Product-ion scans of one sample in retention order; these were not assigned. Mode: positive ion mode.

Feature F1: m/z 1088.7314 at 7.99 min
666.6377 = 999 | 667.6363 = 452 | 668.6421 = 120 | 300.2777 = 66 | 301.2936 = 54 | 206.8983 = 49 | 282.2792 = 42

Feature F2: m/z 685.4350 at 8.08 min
685.4321 = 999 | 226.9496 = 126 | 155.0607 = 82 | 264.9854 = 72 | 513.7302 = 71 | 313.1192 = 69 | 553.3340 = 69 | 175.0768 = 68 | 282.1577 = 63 | 354.8948 = 58 | 498.1411 = 58 | 253.1438 = 57 | 441.2154 = 57 | 190.0804 = 55 | 204.0579 = 55 | 355.2875 = 55 | 455.2318 = 55 | 631.6260 = 55 | 286.1227 = 54 | 332.2960 = 54 | 683.4083 = 54

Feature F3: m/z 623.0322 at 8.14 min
540.0064 = 999 | 623.0323 = 886 | 477.9904 = 427 | 558.0186 = 357 | 393.9698 = 261 | 475.9930 = 259 | 455.9873 = 217 | 415.9726 = 152 | 413.9760 = 151 | 331.9528 = 130 | 541.0097 = 129 | 351.9593 = 93 | 289.9451 = 82 | 333.9493 = 58 | 620.7062 = 55 | 395.9678 = 51 | 457.9843 = 50 | 287.9473 = 49 | 353.9555 = 47 | 559.0176 = 43 | 373.9648 = 42

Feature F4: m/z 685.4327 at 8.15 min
685.4350 = 999 | 226.9514 = 70 | 326.9618 = 60 | 470.8435 = 54 | 213.0114 = 52 | 411.2136 = 51 | 313.2741 = 50 | 342.0612 = 49

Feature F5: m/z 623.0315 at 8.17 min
540.0059 = 999 | 623.0320 = 904 | 477.9880 = 422 | 558.0170 = 336 | 475.9925 = 264 | 393.9699 = 234 | 455.9887 = 222 | 413.9751 = 168 | 541.0093 = 151 | 415.9715 = 144 | 331.9557 = 116 | 620.7050 = 91 | 351.9618 = 87 | 457.9804 = 77 | 289.9424 = 71 | 290.9270 = 53 | 395.9624 = 50 | 559.0221 = 50 | 333.9473 = 48 | 478.9860 = 48 | 373.9618 = 44 | 329.9581 = 44

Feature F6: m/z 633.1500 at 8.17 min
633.1534 = 999 | 223.0628 = 73 | 299.0648 = 72 | 286.0166 = 66 | 225.0668 = 59 | 287.0120 = 59 | 357.0590 = 59 | 303.0251 = 55 | 356.0663 = 54 | 296.3294 = 48 | 360.0310 = 43 | 301.0650 = 37 | 358.0726 = 36 | 353.1923 = 35 | 355.0663 = 34 | 357.3565 = 34 | 362.9657 = 33 | 224.0601 = 32 | 359.0635 = 31 | 328.0369 = 31 | 302.2057 = 31 | 342.0265 = 30

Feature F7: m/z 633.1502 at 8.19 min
633.1498 = 999 | 357.0664 = 81 | 356.0699 = 46 | 223.0636 = 45 | 301.0575 = 44 | 300.0631 = 41 | 355.0693 = 40 | 287.0096 = 40 | 299.0632 = 39 | 227.0408 = 35 | 225.0482 = 33 | 285.0080 = 32 | 358.0691 = 31 | 361.0258 = 30 | 224.0666 = 28 | 286.0091 = 17 | 360.0287 = 16 | 359.0272 = 16 | 226.0462 = 15 | 303.0184 = 15 | 302.0598 = 12 | 305.0146 = 12

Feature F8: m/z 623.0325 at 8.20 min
623.0332 = 999 | 540.0068 = 875 | 477.9880 = 371 | 558.0174 = 302 | 393.9702 = 208 | 475.9936 = 191 | 455.9872 = 157 | 413.9750 = 126 | 331.9537 = 120 | 541.0093 = 107 | 415.9711 = 104 | 620.7054 = 75 | 351.9592 = 68 | 457.9828 = 57 | 289.9427 = 55 | 478.9898 = 49 | 559.0226 = 42 | 353.9562 = 40 | 333.9497 = 40 | 395.9629 = 38 | 329.9594 = 38 | 291.9366 = 37

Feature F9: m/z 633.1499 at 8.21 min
633.1515 = 999 | 357.0641 = 140 | 301.0579 = 93 | 287.0085 = 81 | 223.0648 = 74 | 356.0721 = 74 | 285.0089 = 71 | 299.0599 = 59 | 167.0573 = 58 | 225.0573 = 58 | 358.0676 = 51 | 355.0686 = 49 | 361.0219 = 47 | 224.0626 = 47 | 226.0429 = 43 | 300.0625 = 42 | 286.0086 = 36 | 360.0306 = 32 | 373.0968 = 26 | 359.0683 = 24 | 359.0260 = 24 | 305.0223 = 24

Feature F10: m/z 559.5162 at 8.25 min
559.5164 = 999 | 220.0800 = 72 | 323.9161 = 65 | 277.0019 = 62 | 311.2914 = 62 | 363.0441 = 61 | 216.9332 = 58 | 347.9734 = 58 | 226.9505 = 57 | 494.0031 = 57 | 149.1320 = 54 | 557.4096 = 54

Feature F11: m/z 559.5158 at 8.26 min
559.5184 = 999 | 113.1023 = 69 | 300.2975 = 67 | 312.3530 = 51 | 327.0133 = 49 | 203.1781 = 48 | 201.0113 = 45 | 128.9497 = 45 | 354.9745 = 43 | 184.9853 = 41 | 206.8894 = 41

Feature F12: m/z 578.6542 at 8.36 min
578.6574 = 999 | 300.3222 = 130 | 326.3923 = 121 | 576.6499 = 102 | 184.8856 = 101 | 268.2962 = 97 | 239.2418 = 87 | 270.3170 = 79 | 296.3328 = 79 | 284.3258 = 76 | 265.1334 = 70 | 472.0992 = 70 | 301.1886 = 69 | 170.9622 = 68 | 289.2224 = 67 | 326.3658 = 67 | 324.3482 = 62 | 194.1179 = 59 | 576.6939 = 57 | 254.9792 = 56 | 576.4050 = 56 | 323.3312 = 55

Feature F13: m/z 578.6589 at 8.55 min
578.6505 = 999 | 576.6432 = 182 | 270.3139 = 138 | 268.2975 = 90 | 239.2335 = 89 | 184.8915 = 86 | 284.3306 = 81 | 295.2950 = 81 | 221.1193 = 79 | 326.3917 = 79 | 107.9691 = 78 | 106.0395 = 73 | 411.1021 = 72 | 244.0809 = 64 | 324.3598 = 63 | 107.0839 = 61 | 236.1334 = 61 | 300.3492 = 58 | 355.1727 = 57 | 516.3979 = 57 | 414.2742 = 55 | 155.0346 = 55

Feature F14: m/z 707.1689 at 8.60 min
707.1680 = 999 | 299.0660 = 76 | 361.0206 = 74 | 223.0656 = 71 | 356.0769 = 70 | 359.0356 = 66 | 357.0732 = 65 | 495.2672 = 64 | 301.0607 = 58 | 225.0458 = 57 | 355.0751 = 55 | 607.4106 = 46 | 551.3449 = 44 | 225.0619 = 44 | 360.0305 = 42 | 372.1011 = 42 | 374.0921 = 40 | 167.0569 = 38 | 227.0401 = 33 | 286.0150 = 31 | 552.3348 = 30 | 224.0651 = 27

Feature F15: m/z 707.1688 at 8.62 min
707.1689 = 999 | 357.0657 = 55 | 355.0697 = 41 | 361.0263 = 39 | 356.0687 = 38 | 299.0612 = 38 | 223.0637 = 38 | 301.0573 = 29 | 359.0274 = 27 | 360.0288 = 26 | 285.0087 = 25 | 300.0611 = 22 | 358.0680 = 19 | 225.0539 = 18 | 224.0628 = 17 | 287.0056 = 15 | 167.0557 = 14 | 286.0086 = 14 | 227.0417 = 12 | 373.0961 = 12 | 431.0865 = 12 | 362.0248 = 11

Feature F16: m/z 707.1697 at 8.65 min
707.1689 = 999 | 223.0643 = 72 | 355.0693 = 72 | 357.0676 = 63 | 361.0239 = 52 | 301.0604 = 52 | 356.0703 = 51 | 299.0617 = 49 | 225.0450 = 49 | 300.0647 = 44 | 167.0569 = 37 | 358.0658 = 33 | 359.0316 = 32 | 224.0645 = 29 | 360.0313 = 28 | 371.1031 = 27 | 287.0044 = 26 | 373.0969 = 24 | 227.0416 = 22 | 285.0108 = 21 | 431.0868 = 20 | 362.0270 = 19

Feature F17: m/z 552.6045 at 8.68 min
550.6296 = 999 | 552.6053 = 770 | 296.3320 = 558 | 356.3848 = 108 | 297.3341 = 94 | 282.2776 = 90 | 300.3372 = 83 | 298.3478 = 74 | 534.5015 = 65 | 535.6046 = 62 | 197.0882 = 59 | 534.5663 = 59 | 549.6194 = 59 | 357.3805 = 57 | 243.2958 = 57 | 299.0667 = 55 | 340.3875 = 54 | 549.4393 = 53 | 353.2616 = 52 | 280.2618 = 50 | 534.5995 = 50 | 284.8166 = 49

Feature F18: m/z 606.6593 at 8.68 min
606.6562 = 999 | 323.3261 = 196 | 296.3301 = 140 | 284.3279 = 111 | 340.3918 = 108 | 352.3875 = 96 | 352.3492 = 86 | 284.2938 = 84 | 284.8130 = 82 | 184.8896 = 77 | 326.3687 = 77 | 109.0984 = 75 | 190.0940 = 75 | 167.1110 = 74 | 381.2954 = 74 | 604.6661 = 74 | 165.1267 = 72 | 271.1512 = 69 | 120.9894 = 65 | 282.2850 = 63 | 591.6616 = 63 | 153.0522 = 62

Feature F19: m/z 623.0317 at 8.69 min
540.0068 = 999 | 623.0344 = 960 | 477.9899 = 411 | 558.0196 = 317 | 393.9714 = 242 | 475.9939 = 237 | 455.9891 = 224 | 413.9773 = 179 | 620.7057 = 174 | 331.9547 = 154 | 415.9738 = 153 | 541.0092 = 130 | 351.9598 = 88 | 478.9893 = 76 | 289.9439 = 70 | 457.9839 = 59 | 333.9487 = 53 | 287.9478 = 52 | 329.9569 = 49 | 373.9645 = 48 | 269.9364 = 46 | 353.9539 = 45

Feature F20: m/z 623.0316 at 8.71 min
540.0064 = 999 | 623.0326 = 906 | 477.9889 = 383 | 558.0168 = 360 | 393.9708 = 249 | 475.9944 = 224 | 455.9872 = 205 | 415.9734 = 156 | 620.7079 = 156 | 413.9775 = 148 | 541.0089 = 134 | 331.9534 = 129 | 351.9580 = 92 | 289.9433 = 72 | 457.9822 = 66 | 353.9592 = 52 | 287.9493 = 52 | 269.9353 = 47 | 395.9671 = 47 | 333.9475 = 44 | 476.9939 = 43 | 329.9576 = 43

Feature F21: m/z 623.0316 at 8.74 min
540.0061 = 999 | 623.0323 = 902 | 558.0164 = 354 | 477.9887 = 352 | 475.9923 = 248 | 393.9700 = 222 | 455.9882 = 193 | 620.7063 = 185 | 415.9720 = 150 | 413.9780 = 125 | 541.0097 = 116 | 331.9545 = 104 | 351.9573 = 76 | 289.9434 = 65 | 457.9840 = 57 | 291.9390 = 54 | 333.9472 = 49 | 204.9743 = 48 | 353.9561 = 46 | 373.9624 = 44 | 395.9641 = 44 | 269.9343 = 43

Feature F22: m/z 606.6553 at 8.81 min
606.6570 = 999 | 267.2650 = 380 | 323.3299 = 340 | 296.3261 = 276 | 352.3922 = 171 | 590.6611 = 109 | 268.2715 = 100 | 284.2891 = 93 | 604.6628 = 92 | 270.3120 = 77 | 185.8829 = 72 | 282.8122 = 71 | 340.3888 = 65 | 437.1902 = 64 | 221.1150 = 62 | 200.9462 = 59 | 352.3521 = 57 | 110.1100 = 56 | 197.0864 = 56 | 250.1107 = 56 | 348.3569 = 54 | 285.3309 = 52

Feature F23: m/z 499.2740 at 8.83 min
499.2706 = 999 | 300.3300 = 107 | 301.3303 = 83 | 184.8882 = 68 | 497.3852 = 45 | 159.0669 = 38 | 215.0621 = 38 | 284.3369 = 37 | 329.1828 = 36 | 283.3147 = 35 | 157.0201 = 33 | 441.2151 = 32 | 111.1172 = 31 | 230.0054 = 31 | 95.0882 = 30 | 180.9224 = 30 | 109.0699 = 29 | 301.0915 = 28 | 381.2834 = 27 | 283.2466 = 27 | 497.4930 = 26 | 331.1110 = 25

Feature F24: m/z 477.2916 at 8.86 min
253.0417 = 999 | 309.1065 = 481 | 254.0475 = 176 | 147.1195 = 168 | 365.1664 = 126 | 310.1131 = 100 | 311.1194 = 50 | 271.0517 = 46

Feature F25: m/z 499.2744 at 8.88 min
499.2764 = 999 | 300.3274 = 437 | 301.3378 = 130 | 282.3125 = 105 | 190.9030 = 93 | 285.8224 = 86 | 284.8020 = 76 | 184.8866 = 70 | 334.9819 = 70 | 212.2395 = 68 | 228.1401 = 67 | 315.1040 = 66 | 154.0498 = 65 | 146.9138 = 60 | 276.1585 = 56 | 135.0057 = 54 | 284.9412 = 54

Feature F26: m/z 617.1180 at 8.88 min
617.1169 = 999 | 223.0644 = 98 | 299.0555 = 85 | 540.0073 = 75 | 558.0220 = 57 | 225.0499 = 57 | 226.0439 = 56 | 301.0607 = 48 | 227.0401 = 48 | 356.0627 = 44 | 298.0782 = 37 | 331.9527 = 34 | 300.0590 = 31 | 287.0182 = 31 | 283.0365 = 28 | 355.0704 = 26 | 391.9691 = 26 | 226.0711 = 25 | 357.0658 = 24 | 184.8927 = 24 | 357.0447 = 24 | 224.0586 = 23

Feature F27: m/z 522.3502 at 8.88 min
253.0372 = 999 | 519.2597 = 951 | 225.0428 = 938 | 109.1046 = 926 | 520.4854 = 865 | 176.0591 = 840 | 284.3431 = 829 | 305.0840 = 829 | 190.9049 = 816 | 224.0997 = 816 | 310.3390 = 719 | 355.1490 = 719 | 300.3265 = 707 | 481.2831 = 707 | 323.1246 = 682 | 231.0671 = 646

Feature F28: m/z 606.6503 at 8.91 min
606.6558 = 999 | 296.3281 = 320 | 267.2676 = 301 | 323.3332 = 168 | 284.2957 = 117 | 604.6875 = 105 | 352.3924 = 104 | 284.3277 = 96 | 340.3893 = 96 | 298.3452 = 87 | 437.1948 = 82 | 604.6370 = 67 | 326.3689 = 64 | 268.3029 = 58 | 603.4966 = 56 | 268.2754 = 51 | 271.1049 = 50 | 520.5806 = 49 | 591.6567 = 49 | 169.0347 = 48 | 256.2973 = 46

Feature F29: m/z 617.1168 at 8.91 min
540.0045 = 999 | 617.1238 = 999 | 477.9914 = 540 | 331.9499 = 494 | 615.5822 = 421 | 475.9824 = 393 | 415.9694 = 333 | 184.8891 = 330 | 281.1198 = 305 | 615.4827 = 287 | 339.3880 = 249 | 522.9733 = 245 | 283.2333 = 238 | 352.9622 = 238 | 393.9632 = 238 | 193.0955 = 235 | 291.9368 = 235 | 391.9844 = 228 | 292.9270 = 224 | 311.0081 = 217 | 232.9861 = 214 | 275.0878 = 214

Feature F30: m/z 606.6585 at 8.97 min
606.6593 = 999 | 296.3309 = 227 | 352.3918 = 219 | 604.6708 = 166 | 284.2931 = 142 | 323.3346 = 87 | 590.6718 = 86 | 354.3727 = 83 | 590.6381 = 83 | 267.2671 = 80 | 282.3063 = 76 | 191.1817 = 73 | 175.1380 = 71 | 370.3584 = 67 | 437.1837 = 65 | 265.1415 = 64 | 604.5824 = 61 | 299.3480 = 59 | 184.1731 = 58 | 591.6707 = 57 | 310.3138 = 56 | 170.0418 = 54

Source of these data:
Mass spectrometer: maXis
Run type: blank
Method: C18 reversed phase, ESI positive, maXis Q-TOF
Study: 3D Trachymyrmex septentrionalis fungus garden deconstruction
Accession: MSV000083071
